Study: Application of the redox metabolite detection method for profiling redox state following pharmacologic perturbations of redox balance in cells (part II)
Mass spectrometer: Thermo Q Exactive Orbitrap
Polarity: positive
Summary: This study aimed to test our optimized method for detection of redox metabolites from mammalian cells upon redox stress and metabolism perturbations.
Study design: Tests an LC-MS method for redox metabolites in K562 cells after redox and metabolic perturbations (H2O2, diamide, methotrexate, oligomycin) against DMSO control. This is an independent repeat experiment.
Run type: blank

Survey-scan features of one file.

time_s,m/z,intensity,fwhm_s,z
786,232.169,2.4e4,9,-
786,158.117,1.8e4,11,-
788,221.023,3.5e4,48,-
788,217.107,3.3e4,13,-
788,464.143,3.1e4,35,-
788,212.032,3.1e4,48,-
788,198.112,3.1e4,13,-
788,582.271,3.0e4,28,-
788,218.984,3.0e4,22,-
788,229.199,2.9e4,11,-
788,241.190,2.4e4,9,-
788,168.123,2.3e4,24,-
788,120.044,2.0e4,18,-
791,186.145,3.2e4,13,-
791,158.081,2.6e4,13,-
791,332.330,2.3e4,22,-
791,147.091,2.3e4,11,-
791,239.128,2.3e4,18,-
791,202.122,2.2e4,11,-
793,445.119,3.1e4,24,-
793,89.060,2.8e4,61,-
793,758.217,2.6e4,37,-
793,302.924,2.4e4,15,-
795,297.959,2.9e4,13,-
795,194.140,2.6e4,11,-
795,239.931,2.3e4,9,-
795,169.086,2.2e4,13,-
795,209.164,2.1e4,11,-
795,116.070,2.1e4,9,-
795,476.197,1.8e4,9,-
797,174.992,3.7e4,110,-
797,142.086,3.7e4,50,-
797,144.065,3.3e4,31,-
797,276.179,2.9e4,20,-
797,156.102,2.8e4,28,-
797,210.997,2.7e4,11,-
797,226.904,2.7e4,13,-
797,374.856,2.4e4,15,-
797,236.164,2.2e4,13,-
797,170.128,2.2e4,15,-
